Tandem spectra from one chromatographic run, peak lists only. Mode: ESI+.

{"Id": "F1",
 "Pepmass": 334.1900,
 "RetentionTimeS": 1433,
 "ms2": [[99.1248, 25], [109.0906, 19], [113.1310, 18], [115.1389, 31], [131.1269, 13], [139.1004, 8], [149.0377, 12], [157.1288, 25], [166.9922, 24], [169.0625, 29], [171.2038, 24], [187.1771, 10], [203.2075, 12], [215.1239, 70], [249.0959, 10], [257.0476, 18], [274.3342, 21], [276.1596, 19], [290.2264, 16], [292.0345, 19], [316.1886, 96], [317.1368, 100]]}

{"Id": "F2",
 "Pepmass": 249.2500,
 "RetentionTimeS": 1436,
 "ms2": [[118.1115, 26], [132.1278, 100], [203.0987, 3], [207.1104, 3], [231.1021, 16]]}

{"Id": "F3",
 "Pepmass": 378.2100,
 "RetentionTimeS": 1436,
 "ms2": [[97.0648, 84], [99.0443, 100], [109.9563, 34], [111.0806, 47], [113.0599, 51], [123.0802, 40], [141.0914, 44], [152.8071, 39], [185.1591, 36], [282.8463, 31], [360.2571, 57], [360.2854, 55]]}

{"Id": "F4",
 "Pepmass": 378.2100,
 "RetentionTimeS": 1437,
 "ms2": [[97.1020, 16], [99.0957, 25], [101.1280, 9], [109.1070, 13], [111.1507, 10], [113.1137, 13], [115.0979, 15], [123.1075, 18], [157.1486, 22], [195.1702, 26], [290.2389, 9], [318.2027, 31], [319.2672, 14], [320.2299, 16], [332.3483, 10], [334.2234, 9], [336.3509, 12], [337.1092, 10], [343.2277, 19], [359.3565, 20], [360.2774, 100], [361.1713, 80]]}

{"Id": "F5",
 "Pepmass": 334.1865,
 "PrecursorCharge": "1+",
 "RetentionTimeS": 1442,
 "ms2": [[101.1223, 11], [105.0076, 8], [109.1461, 13], [113.1393, 24], [131.0636, 11], [149.1868, 13], [153.0285, 8], [157.1167, 16], [171.0834, 17], [194.1084, 9], [204.2414, 8], [215.1754, 44], [274.2147, 16], [276.0844, 8], [289.9948, 12], [292.2930, 9], [293.1020, 13], [298.2781, 7], [299.2387, 19], [306.3156, 8], [316.1174, 89], [317.2158, 100]]}

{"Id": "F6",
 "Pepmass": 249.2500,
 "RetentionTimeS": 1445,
 "ms2": [[118.0943, 27], [132.1012, 100], [189.1549, 2], [203.1323, 3], [231.1163, 12]]}

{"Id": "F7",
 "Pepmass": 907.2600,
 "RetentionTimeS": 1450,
 "ms2": [[221.0397, 4], [266.9977, 6], [281.0003, 9], [282.0244, 5], [283.2493, 4], [285.0284, 3], [299.0352, 4], [311.3774, 5], [341.0450, 22], [342.0491, 11], [355.0675, 52], [356.0505, 34], [358.9847, 6], [429.1251, 100], [430.0967, 85], [503.1457, 6], [504.1268, 7], [846.7823, 4], [847.6329, 5], [888.9573, 10], [889.7677, 12], [890.5104, 12]]}

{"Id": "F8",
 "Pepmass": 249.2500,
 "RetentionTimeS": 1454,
 "ms2": [[118.1029, 30], [132.1288, 100], [189.1843, 3], [203.1547, 2], [231.1037, 14]]}

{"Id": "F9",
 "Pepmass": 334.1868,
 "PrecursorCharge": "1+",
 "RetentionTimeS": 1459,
 "ms2": [[99.1084, 15], [101.1386, 15], [105.0937, 12], [111.0222, 9], [113.1244, 12], [115.1214, 8], [131.0726, 8], [141.1442, 7], [167.1150, 9], [169.2093, 14], [171.1751, 15], [204.2019, 8], [207.1297, 7], [215.1603, 45], [257.2838, 6], [271.0694, 9], [274.1783, 18], [276.2377, 16], [299.2003, 16], [306.2631, 11], [316.2068, 100], [317.2619, 70]]}

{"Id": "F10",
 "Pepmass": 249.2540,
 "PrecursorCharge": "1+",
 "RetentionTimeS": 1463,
 "ms2": [[118.1177, 30], [132.1112, 100], [189.1367, 3], [203.1518, 3], [231.1894, 13]]}

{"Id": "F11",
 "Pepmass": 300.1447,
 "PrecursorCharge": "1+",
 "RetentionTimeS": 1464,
 "ms2": [[123.1624, 4], [198.9624, 39], [200.0841, 19], [214.1209, 4], [220.1345, 4], [222.1809, 4], [237.1749, 5], [240.1961, 14], [241.1102, 12], [242.1333, 9], [243.1823, 7], [244.2648, 4], [254.1428, 10], [255.1825, 4], [258.1929, 4], [259.0473, 7], [264.0907, 5], [265.2244, 9], [271.1379, 5], [281.1821, 4], [282.1975, 82], [283.1295, 100]]}

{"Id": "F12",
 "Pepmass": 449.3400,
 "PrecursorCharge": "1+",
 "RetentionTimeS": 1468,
 "ms2": [[141.1629, 14], [239.2598, 10], [289.1407, 9], [290.2051, 15], [291.2421, 14], [309.2980, 9], [319.2277, 8], [335.1115, 35], [361.2509, 15], [369.2995, 7], [375.3417, 8], [389.2322, 34], [391.3636, 11], [403.4818, 11], [404.3940, 7], [405.2802, 12], [407.3077, 7], [413.4035, 15], [414.3280, 9], [431.3543, 100], [432.3431, 25], [440.3275, 8]]}

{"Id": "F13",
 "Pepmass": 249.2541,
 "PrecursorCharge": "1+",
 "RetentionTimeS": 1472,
 "ms2": [[118.1108, 27], [132.0894, 100], [189.1758, 3], [203.2270, 3], [231.1333, 13]]}

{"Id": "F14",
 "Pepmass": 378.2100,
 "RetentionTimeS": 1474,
 "ms2": [[99.0440, 100], [101.0598, 48], [107.8465, 41], [113.0600, 60], [123.0803, 43], [133.0872, 37], [141.0899, 42], [157.0857, 39], [171.0643, 48], [182.0535, 37], [273.2286, 40], [304.8909, 46], [313.1507, 42], [360.2153, 38]]}

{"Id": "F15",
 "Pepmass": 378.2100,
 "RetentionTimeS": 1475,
 "ms2": [[99.0257, 28], [111.1365, 7], [113.1206, 11], [123.0921, 8], [141.1204, 13], [157.0185, 22], [195.1500, 13], [248.2285, 12], [293.0775, 12], [315.1167, 8], [318.1835, 36], [319.1707, 18], [320.1609, 13], [332.2455, 7], [334.2675, 8], [336.3974, 7], [337.1601, 7], [342.3356, 13], [343.1588, 16], [359.4170, 23], [360.2526, 100], [361.1599, 75]]}

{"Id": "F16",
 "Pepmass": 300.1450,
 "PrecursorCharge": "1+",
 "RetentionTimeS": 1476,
 "ms2": [[123.1483, 6], [169.1610, 4], [199.0887, 43], [200.1263, 26], [223.1956, 5], [226.2867, 4], [236.2389, 4], [237.1911, 5], [239.2765, 6], [240.1037, 19], [241.1406, 8], [242.1119, 4], [243.1443, 4], [244.2025, 5], [254.2388, 12], [258.2927, 14], [259.0677, 7], [264.0901, 5], [265.1909, 12], [265.9277, 5], [282.1604, 79], [283.1305, 100]]}

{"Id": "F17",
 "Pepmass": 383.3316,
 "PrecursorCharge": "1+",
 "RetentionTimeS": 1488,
 "ms2": [[109.1047, 7], [123.0775, 11], [137.1344, 11], [157.1096, 8], [209.0929, 7], [225.1338, 7], [239.2025, 12], [247.2725, 9], [253.1737, 18], [267.1752, 7], [269.1882, 7], [281.1889, 8], [295.1234, 18], [309.2102, 7], [311.3377, 13], [323.1837, 28], [325.2616, 11], [327.1394, 34], [337.3818, 8], [347.3059, 11], [365.3011, 100], [366.2289, 7]]}

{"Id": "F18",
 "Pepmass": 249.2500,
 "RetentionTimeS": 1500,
 "ms2": [[118.0769, 26], [132.1089, 100], [189.0776, 2], [191.1686, 3], [207.1340, 2], [231.1439, 11]]}

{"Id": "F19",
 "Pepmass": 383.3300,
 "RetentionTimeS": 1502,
 "ms2": [[109.1370, 6], [123.0628, 10], [137.0606, 8], [157.1088, 7], [163.2030, 7], [183.1967, 6], [225.2208, 7], [239.2255, 6], [247.3083, 9], [253.1623, 16], [267.2491, 8], [271.1680, 7], [295.1685, 16], [309.1311, 8], [311.3233, 8], [323.2242, 25], [325.2266, 9], [327.1515, 35], [337.2645, 10], [341.3442, 6], [347.3497, 8], [365.3063, 100]]}

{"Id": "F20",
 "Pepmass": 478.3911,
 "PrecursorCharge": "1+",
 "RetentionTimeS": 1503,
 "ms2": [[157.0840, 8], [347.4237, 8], [348.3358, 9], [378.0896, 8], [393.2798, 18], [405.3454, 7], [415.1589, 9], [416.2587, 9], [417.2706, 13], [418.2308, 32], [419.1501, 23], [420.2706, 16], [421.1812, 16], [432.4307, 7], [433.3903, 14], [434.3146, 13], [435.2768, 13], [441.9594, 10], [443.2235, 37], [460.4406, 91], [461.2897, 100], [469.3231, 9]]}

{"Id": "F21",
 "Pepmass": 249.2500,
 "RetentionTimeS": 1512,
 "ms2": [[118.1323, 33], [132.1335, 100], [207.1133, 2], [221.1932, 2], [231.1648, 13]]}

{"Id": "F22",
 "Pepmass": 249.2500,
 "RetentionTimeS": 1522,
 "ms2": [[118.0991, 30], [132.1321, 100], [189.1144, 3], [203.1458, 2], [207.1750, 2], [231.1476, 12]]}

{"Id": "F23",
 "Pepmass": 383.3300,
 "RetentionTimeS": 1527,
 "ms2": [[123.1380, 11], [137.0718, 10], [157.1846, 9], [223.0834, 7], [225.2300, 7], [237.1868, 7], [239.2270, 8], [247.2114, 9], [251.1273, 7], [253.1791, 18], [267.1598, 9], [295.1320, 16], [309.3127, 8], [311.3436, 9], [323.2683, 30], [325.1764, 9], [327.1085, 33], [337.2539, 9], [341.2535, 9], [347.3136, 9], [365.2946, 100], [366.1745, 10]]}

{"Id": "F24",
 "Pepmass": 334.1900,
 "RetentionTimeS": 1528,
 "ms2": [[95.0810, 7], [101.1318, 15], [105.0993, 8], [109.1426, 13], [115.1412, 8], [123.0969, 10], [171.1394, 23], [215.2187, 57], [241.2233, 7], [257.0740, 8], [264.2534, 8], [271.1225, 15], [274.1144, 33], [275.1223, 15], [276.0855, 15], [289.3367, 9], [292.1362, 8], [298.2709, 10], [299.2311, 29], [306.2422, 12], [316.3365, 100], [317.2968, 96]]}

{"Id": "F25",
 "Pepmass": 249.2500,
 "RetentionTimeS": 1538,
 "ms2": [[118.1152, 29], [132.1384, 100], [207.1000, 2], [231.1405, 11]]}

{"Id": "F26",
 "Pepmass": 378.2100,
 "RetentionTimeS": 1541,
 "ms2": [[99.0444, 63], [115.0784, 60], [123.0805, 65], [133.0861, 72], [144.0629, 48], [211.0687, 60], [248.0728, 78], [274.3151, 61], [318.0228, 62], [318.2088, 72], [349.7280, 43], [349.7502, 44], [360.1349, 59], [360.1931, 65], [360.2469, 100], [360.3354, 59]]}

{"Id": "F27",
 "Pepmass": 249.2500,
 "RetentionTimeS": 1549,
 "ms2": [[118.1081, 28], [132.1063, 100], [189.1414, 2], [231.1428, 10]]}

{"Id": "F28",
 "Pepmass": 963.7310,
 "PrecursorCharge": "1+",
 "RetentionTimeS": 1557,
 "ms2": [[291.2443, 22], [329.2763, 2], [347.2816, 16], [655.6029, 100], [927.8185, 3], [945.8585, 29], [946.9351, 5]]}

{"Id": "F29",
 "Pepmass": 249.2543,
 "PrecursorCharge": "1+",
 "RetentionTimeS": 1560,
 "ms2": [[118.1248, 30], [132.1047, 100], [189.1566, 3], [191.0447, 2], [203.2122, 2], [207.0994, 2], [231.1158, 11]]}

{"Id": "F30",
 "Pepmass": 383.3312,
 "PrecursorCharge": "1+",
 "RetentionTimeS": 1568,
 "ms2": [[123.0630, 4], [137.1289, 3], [157.1259, 4], [183.1322, 2], [209.1011, 3], [213.1565, 2], [239.2651, 4], [247.2345, 5], [253.2465, 9], [295.1932, 5], [309.1593, 3], [311.3406, 3], [323.1783, 11], [325.1751, 3], [327.1106, 13], [337.1977, 3], [341.1572, 3], [347.3217, 3], [364.4291, 2], [365.3012, 38], [366.3230, 3], [383.3337, 100]]}

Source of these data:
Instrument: LTQ Velos ETD
Method: LC-MS/MS lipidomics positive mode
Run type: blank
Title: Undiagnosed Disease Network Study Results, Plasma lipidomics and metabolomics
